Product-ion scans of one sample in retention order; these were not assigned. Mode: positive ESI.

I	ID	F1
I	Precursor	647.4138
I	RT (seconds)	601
#,MZ,intensity
1,133.0931,101
2,165.9312,135
3,235.1274,191
4,236.1357,122
5,281.1360,104
6,337.1068,123
7,337.9943,96
8,476.2718,143
9,645.4901,1000
10,647.4156,372
$$$$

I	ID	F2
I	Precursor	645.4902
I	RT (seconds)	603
#,MZ,intensity
1,95.0850,70
2,136.0981,74
3,177.1064,75
4,177.1673,75
5,186.8291,72
6,190.1232,78
7,235.1305,127
8,239.1582,69
9,247.1712,79
10,645.4882,1000
$$$$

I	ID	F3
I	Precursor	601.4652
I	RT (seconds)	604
#,MZ,intensity
1,109.0989,68
2,117.0823,66
3,379.7410,74
4,395.2682,68
5,432.2464,74
6,465.4496,78
7,561.4113,68
8,598.9177,94
9,599.5405,106
10,601.4630,1000
$$$$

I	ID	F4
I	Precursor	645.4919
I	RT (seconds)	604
#,MZ,intensity
1,117.0888,148
2,121.0671,148
3,215.1470,191
4,268.8224,150
5,433.3051,142
6,441.4286,142
7,478.4050,140
8,532.8628,153
9,643.4955,155
10,645.4896,1000
$$$$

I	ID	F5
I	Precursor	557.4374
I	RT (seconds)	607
#,MZ,intensity
1,113.1345,39
2,134.0946,43
3,171.8420,43
4,357.1461,55
5,393.3493,42
6,401.2782,45
7,457.2777,45
8,469.3344,39
9,554.9763,42
10,557.4379,1000
$$$$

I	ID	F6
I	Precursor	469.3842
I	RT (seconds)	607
#,MZ,intensity
1,109.1009,177
2,132.1066,70
3,198.9632,136
4,229.1991,67
5,230.2446,83
6,255.2594,74
7,310.8591,77
8,415.3573,79
9,427.3170,67
10,469.3845,1000
$$$$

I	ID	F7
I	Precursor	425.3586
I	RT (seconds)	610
#,MZ,intensity
1,86.1002,49
2,141.0707,45
3,147.0811,41
4,210.2410,39
5,256.2890,45
6,324.3201,33
7,371.9014,41
8,372.3731,43
9,384.3171,32
10,425.3581,1000
$$$$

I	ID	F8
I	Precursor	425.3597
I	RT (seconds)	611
#,MZ,intensity
1,55.0174,38
2,95.0909,35
3,101.0592,40
4,147.0814,51
5,214.0199,36
6,255.0340,36
7,261.1497,41
8,327.2199,46
9,362.3419,40
10,425.3598,1000
$$$$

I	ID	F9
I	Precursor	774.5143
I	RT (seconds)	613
#,MZ,intensity
1,157.1023,162
2,175.1326,178
3,229.1390,123
4,302.7118,112
5,315.2418,111
6,334.1707,148
7,358.1801,133
8,771.5002,214
9,772.4991,120
10,774.5096,1000
$$$$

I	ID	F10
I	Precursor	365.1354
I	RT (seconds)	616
#,MZ,intensity
1,109.1092,685
2,180.1168,891
3,183.1799,562
4,185.1783,1000
5,317.3419,589
6,342.1335,891
7,349.3190,740
8,360.6563,781
9,363.2849,479
10,365.1401,493
$$$$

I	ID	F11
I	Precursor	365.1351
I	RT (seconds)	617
#,MZ,intensity
1,109.0977,404
2,126.9731,426
3,127.0784,319
4,135.1191,475
5,156.1122,418
6,183.1836,1000
7,235.1786,503
8,251.1630,454
9,256.2609,305
10,349.9881,354
$$$$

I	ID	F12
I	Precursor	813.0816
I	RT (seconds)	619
#,MZ,intensity
1,117.0911,1000
2,175.1354,592
3,186.1225,446
4,215.1438,392
5,233.1749,508
6,244.1654,415
7,245.1285,308
8,273.1878,408
9,291.2122,323
10,331.2198,312
$$$$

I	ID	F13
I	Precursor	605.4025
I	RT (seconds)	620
#,MZ,intensity
1,189.1517,205
2,225.0753,550
3,226.0724,287
4,490.3094,468
5,491.3126,263
6,493.2810,324
7,602.4558,697
8,603.4489,349
9,603.4857,511
10,605.4041,1000
$$$$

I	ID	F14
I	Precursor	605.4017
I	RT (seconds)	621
#,MZ,intensity
1,86.1057,218
2,179.0715,183
3,388.9451,218
4,490.3155,209
5,491.3222,172
6,545.3734,195
7,602.4394,1000
8,603.4342,497
9,603.4451,529
10,605.4009,490
$$$$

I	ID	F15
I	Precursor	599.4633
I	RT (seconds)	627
#,MZ,intensity
1,219.1721,525
2,236.1319,831
3,241.0715,388
4,264.1251,1000
5,301.2128,849
6,302.2160,553
7,321.2415,895
8,488.3022,489
9,490.3133,996
10,491.3071,484
$$$$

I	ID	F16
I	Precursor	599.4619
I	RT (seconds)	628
#,MZ,intensity
1,89.0601,439
2,101.0612,383
3,143.0732,355
4,280.8571,439
5,301.2135,1000
6,312.3188,372
7,321.2383,589
8,363.1751,505
9,490.3082,483
10,597.3730,433
$$$$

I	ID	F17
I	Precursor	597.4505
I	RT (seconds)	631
#,MZ,intensity
1,193.7894,110
2,264.1235,132
3,301.2140,328
4,319.2239,1000
5,320.2271,323
6,327.3316,148
7,396.9021,101
8,594.6780,118
9,595.3799,313
10,597.4490,172
$$$$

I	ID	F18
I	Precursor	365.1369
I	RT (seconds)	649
#,MZ,intensity
1,95.0233,1000
2,183.1880,871
3,199.9679,532
4,201.0179,758
5,293.6979,532
6,319.8619,484
7,338.2695,709
8,349.2417,597
$$$$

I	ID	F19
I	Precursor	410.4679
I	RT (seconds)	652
#,MZ,intensity
1,107.9655,135
2,119.0929,137
3,123.9112,126
4,184.8881,147
5,211.0426,132
6,214.2517,214
7,215.2509,141
8,242.2863,135
9,368.9583,141
10,410.4698,1000
$$$$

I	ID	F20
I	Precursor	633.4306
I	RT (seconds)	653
#,MZ,intensity
1,120.9879,160
2,133.0870,143
3,291.2214,132
4,408.2402,125
5,521.3030,193
6,531.3019,138
7,630.5812,126
8,631.3937,305
9,631.5101,123
10,633.4316,1000
$$$$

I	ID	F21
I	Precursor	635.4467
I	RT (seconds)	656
#,MZ,intensity
1,103.0413,96
2,117.0887,105
3,229.2382,111
4,411.2003,126
5,412.1869,91
6,521.3075,186
7,523.3247,259
8,524.3147,97
9,633.4324,476
10,635.4457,1000
$$$$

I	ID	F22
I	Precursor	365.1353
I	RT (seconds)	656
#,MZ,intensity
1,90.9782,648
2,107.9680,574
3,140.9577,629
4,162.9995,1000
5,242.2796,574
6,243.1003,602
7,250.9424,602
8,284.2957,528
9,349.3113,500
10,363.2126,500
$$$$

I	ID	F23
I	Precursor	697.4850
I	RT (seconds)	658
#,MZ,intensity
1,174.8336,167
2,244.1587,198
3,257.2103,210
4,257.2454,184
5,282.2785,241
6,497.8168,169
7,553.3795,193
8,695.5313,227
9,695.6053,215
10,697.4871,1000
$$$$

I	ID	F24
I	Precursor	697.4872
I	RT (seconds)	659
#,MZ,intensity
1,117.0939,252
2,146.0948,296
3,415.1637,248
4,441.2438,311
5,530.4479,244
6,567.3227,296
7,605.3783,281
8,695.5789,274
9,695.6362,278
10,697.4877,1000
$$$$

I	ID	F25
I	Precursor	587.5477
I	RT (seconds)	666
#,MZ,intensity
1,70.9761,108
2,181.9462,108
3,245.0135,130
4,326.7813,118
5,327.2019,114
6,521.3839,114
7,529.3943,120
8,529.5316,118
9,585.9067,112
10,587.5497,1000
$$$$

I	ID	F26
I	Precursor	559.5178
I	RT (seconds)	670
#,MZ,intensity
1,193.1093,194
2,233.1710,144
3,281.9079,133
4,309.1165,140
5,393.2631,138
6,443.0006,147
7,515.3145,131
8,557.4394,129
9,557.5239,147
10,559.5135,1000
$$$$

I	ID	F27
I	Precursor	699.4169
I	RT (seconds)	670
#,MZ,intensity
1,175.0388,140
2,230.9724,146
3,310.2920,142
4,371.2397,146
5,589.3043,184
6,599.1514,144
7,645.3647,453
8,688.6459,180
9,697.6398,140
10,699.4191,1000
$$$$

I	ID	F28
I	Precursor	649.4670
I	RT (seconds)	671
#,MZ,intensity
1,213.0750,143
2,229.0735,154
3,287.1538,91
4,316.9816,96
5,477.3588,94
6,537.3412,228
7,589.4506,101
8,647.3767,99
9,647.4432,551
10,649.4667,1000
$$$$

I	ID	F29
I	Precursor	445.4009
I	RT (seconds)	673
#,MZ,intensity
1,107.9764,534
2,145.0993,574
3,161.0210,515
4,176.0668,1000
5,184.8891,713
6,357.1824,534
7,399.2303,812
8,409.4516,861
9,443.2605,822
10,443.2735,574
$$$$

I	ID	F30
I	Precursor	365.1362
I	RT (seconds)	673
#,MZ,intensity
1,159.0770,814
2,183.1847,643
3,184.1718,872
4,239.0880,872
5,270.2814,628
6,284.2860,1000
7,289.1399,657
8,301.2231,671
9,333.1878,628
10,363.2374,671
$$$$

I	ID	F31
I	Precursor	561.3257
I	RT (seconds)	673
#,MZ,intensity
1,49.0490,147
2,168.1049,136
3,282.2755,143
4,310.3115,183
5,491.5208,136
6,515.3170,250
7,516.3303,151
8,559.3788,1000
9,559.5190,471
10,561.3226,482
$$$$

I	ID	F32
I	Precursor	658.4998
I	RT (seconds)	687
#,MZ,intensity
1,135.0021,131
2,149.1328,108
3,225.0750,220
4,343.1782,111
5,434.2485,108
6,544.3578,215
7,545.3770,143
8,547.3770,155
9,656.4813,1000
10,658.5011,901
$$$$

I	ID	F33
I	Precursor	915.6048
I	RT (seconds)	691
#,MZ,intensity
1,117.0916,105
2,145.0563,95
3,229.1454,104
4,299.2497,102
5,389.2448,96
6,456.9375,102
7,590.3721,100
8,781.4534,98
9,910.6635,104
10,915.5983,1000
$$$$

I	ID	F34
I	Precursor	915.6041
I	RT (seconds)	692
#,MZ,intensity
1,163.1066,115
2,186.1213,184
3,215.1474,121
4,244.1715,93
5,266.1795,109
6,365.8287,101
7,469.2107,99
8,552.5099,149
9,912.6489,105
10,915.6026,1000
$$$$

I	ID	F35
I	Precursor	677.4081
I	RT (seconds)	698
#,MZ,intensity
1,167.0421,212
2,359.0424,191
3,545.8637,226
4,577.5022,194
5,578.5331,226
6,596.5363,212
7,607.3795,206
8,663.4572,273
9,675.4558,271
10,677.4053,1000
$$$$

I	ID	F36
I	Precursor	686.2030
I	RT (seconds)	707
#,MZ,intensity
1,239.0953,412
2,355.0713,541
3,357.0732,219
4,359.0285,271
5,429.0889,1000
6,430.0890,475
7,431.0831,325
8,438.8718,242
9,683.4498,325
10,684.2020,532
$$$$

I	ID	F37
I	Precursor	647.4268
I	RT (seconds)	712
#,MZ,intensity
1,123.0480,86
2,186.1182,93
3,263.2002,81
4,410.2844,87
5,608.3389,76
6,608.4202,1000
7,609.4249,321
8,644.9512,78
9,645.5647,101
10,647.4357,203
$$$$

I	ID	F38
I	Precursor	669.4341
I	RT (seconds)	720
#,MZ,intensity
1,157.1044,159
2,275.0534,132
3,299.8712,168
4,531.3776,140
5,535.1906,134
6,586.4405,187
7,666.6407,291
8,667.3788,163
9,667.7038,149
10,669.4328,1000
$$$$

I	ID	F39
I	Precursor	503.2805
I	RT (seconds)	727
#,MZ,intensity
1,107.9635,128
2,200.0819,148
3,267.0802,139
4,308.2034,123
5,342.1908,141
6,371.1803,154
7,390.2118,148
8,399.2277,183
9,501.4151,143
10,503.2788,1000
$$$$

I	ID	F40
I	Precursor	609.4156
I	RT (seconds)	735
#,MZ,intensity
1,107.9657,175
2,174.9940,153
3,186.1209,173
4,229.1331,170
5,310.9576,170
6,371.1670,187
7,497.3200,165
8,548.3373,170
9,576.3895,180
10,609.4197,1000
$$$$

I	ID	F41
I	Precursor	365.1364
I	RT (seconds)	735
#,MZ,intensity
1,80.9469,1000
2,90.9802,842
3,145.0130,592
4,183.1873,724
5,231.9644,382
6,233.1133,776
7,256.2642,776
8,299.1220,605
9,332.2377,803
10,349.3228,592
$$$$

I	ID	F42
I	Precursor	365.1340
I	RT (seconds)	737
#,MZ,intensity
1,90.9724,797
2,105.0404,768
3,161.0181,1000
4,162.0717,855
5,184.9805,652
6,205.0990,681
7,228.1916,652
8,242.1896,884
9,334.0256,667
10,349.3331,667
$$$$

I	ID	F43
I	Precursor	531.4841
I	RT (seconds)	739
#,MZ,intensity
1,90.9762,187
2,132.9852,148
3,270.9824,124
4,296.9970,126
5,395.2357,150
6,467.1958,154
7,470.9329,156
8,517.7083,170
9,529.4575,152
10,531.4859,1000
$$$$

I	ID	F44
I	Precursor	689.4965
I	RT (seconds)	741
#,MZ,intensity
1,195.0693,87
2,233.0790,76
3,233.1518,76
4,335.2252,78
5,341.1879,83
6,465.2805,83
7,675.6009,78
8,684.5331,85
9,686.4316,236
10,689.4871,1000
$$$$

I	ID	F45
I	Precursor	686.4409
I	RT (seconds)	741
#,MZ,intensity
1,89.0580,493
2,200.1191,567
3,226.9527,605
4,301.0562,493
5,313.9467,582
6,342.7650,508
7,353.2672,515
8,416.2600,493
9,683.4221,903
10,686.4442,1000
$$$$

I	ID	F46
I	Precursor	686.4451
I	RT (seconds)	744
#,MZ,intensity
1,233.1602,223
2,239.0581,357
3,258.1708,200
4,277.9465,220
5,310.3024,226
6,409.7613,223
7,415.1146,200
8,467.3257,213
9,683.4316,406
10,686.4390,1000
$$$$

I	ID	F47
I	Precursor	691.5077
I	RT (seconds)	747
#,MZ,intensity
1,175.1328,155
2,176.0680,155
3,465.2379,254
4,549.4808,162
5,551.4996,325
6,552.5143,165
7,579.3790,271
8,580.4062,172
9,689.4922,1000
10,691.5108,871
$$$$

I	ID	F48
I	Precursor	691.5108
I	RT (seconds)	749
#,MZ,intensity
1,226.9518,141
2,551.5038,125
3,552.5042,97
4,577.3586,106
5,579.3804,118
6,580.3801,106
7,636.4424,93
8,688.5534,106
9,689.5005,547
10,691.5089,1000
$$$$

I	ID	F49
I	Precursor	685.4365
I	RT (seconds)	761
#,MZ,intensity
1,117.0886,174
2,123.9426,143
3,177.0509,160
4,193.1255,155
5,439.0462,143
6,603.4008,172
7,679.4418,150
8,683.4277,826
9,683.6279,212
10,685.4366,1000
$$$$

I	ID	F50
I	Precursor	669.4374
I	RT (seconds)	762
#,MZ,intensity
1,87.0454,167
2,135.0039,78
3,158.9634,141
4,203.1194,80
5,226.9590,89
6,311.2931,111
7,411.2625,88
8,591.3701,84
9,623.4435,80
10,669.4394,1000
$$$$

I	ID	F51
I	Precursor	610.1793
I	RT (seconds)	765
#,MZ,intensity
1,149.0439,428
2,221.0811,213
3,239.0928,528
4,285.0086,637
5,299.0590,336
6,355.0690,1000
7,356.0690,479
8,357.0591,240
9,400.9821,227
10,418.9882,295
$$$$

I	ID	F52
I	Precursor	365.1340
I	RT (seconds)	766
#,MZ,intensity
1,183.1837,807
2,192.0434,597
3,206.1019,516
4,226.9495,871
5,243.1862,597
6,295.0500,629
7,309.1289,548
8,324.3624,871
9,363.1592,1000
10,363.1885,742
$$$$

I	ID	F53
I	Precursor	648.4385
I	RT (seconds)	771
#,MZ,intensity
1,117.0934,657
2,175.1370,404
3,221.1299,458
4,226.9499,674
5,244.1641,681
6,613.9197,392
7,645.4930,446
8,646.4255,452
9,646.4822,632
10,648.4327,1000
$$$$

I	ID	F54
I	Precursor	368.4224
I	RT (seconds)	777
#,MZ,intensity
1,81.0681,39
2,106.9639,54
3,107.0873,57
4,128.1084,45
5,188.0772,36
6,213.1153,43
7,324.3200,157
8,324.3549,43
9,325.3209,36
10,368.4222,1000
$$$$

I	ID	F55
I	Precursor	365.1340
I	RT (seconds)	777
#,MZ,intensity
1,113.0938,937
2,131.1594,762
3,163.0291,603
4,174.0134,619
5,183.1808,762
6,263.1181,1000
7,280.0866,841
8,322.1496,714
9,363.1881,825
10,365.1384,921
$$$$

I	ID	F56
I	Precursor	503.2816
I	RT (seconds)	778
#,MZ,intensity
1,236.0504,121
2,309.1675,141
3,368.0122,139
4,370.3268,129
5,403.2345,148
6,437.1892,160
7,457.2814,152
8,477.2514,152
9,501.3774,211
10,503.2828,1000
$$$$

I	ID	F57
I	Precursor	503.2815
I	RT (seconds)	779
#,MZ,intensity
1,158.9689,122
2,194.1130,140
3,399.2337,136
4,411.2630,136
5,457.2781,150
6,458.2812,236
7,498.5037,161
8,501.3889,128
9,501.4313,197
10,503.2834,1000
$$$$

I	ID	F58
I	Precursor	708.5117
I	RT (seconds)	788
#,MZ,intensity
1,158.9590,139
2,495.2604,638
3,496.2696,336
4,551.3261,805
5,552.3271,499
6,607.3889,1000
7,608.3920,522
8,663.4543,965
9,664.4528,674
10,665.4600,320
$$$$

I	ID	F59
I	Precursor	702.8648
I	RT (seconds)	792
#,MZ,intensity
1,158.9651,204
2,226.9499,1000
3,242.9207,85
4,294.9384,97
5,362.9255,232
6,430.9132,214
7,431.9089,79
8,465.2093,109
9,563.6129,79
10,699.1256,81
$$$$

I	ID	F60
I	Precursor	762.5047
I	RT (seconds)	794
#,MZ,intensity
1,101.0695,171
2,122.0646,176
3,184.0699,267
4,216.9240,211
5,226.9532,428
6,287.1326,185
7,352.8982,258
8,362.9284,166
9,420.8925,173
10,762.5030,1000
$$$$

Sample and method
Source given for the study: Homo sapiens
Instrument: maXis
Preparation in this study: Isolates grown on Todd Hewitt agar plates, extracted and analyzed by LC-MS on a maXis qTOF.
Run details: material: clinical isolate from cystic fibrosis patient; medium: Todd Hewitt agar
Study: CF Strains Todd Hewitt Agar
Repository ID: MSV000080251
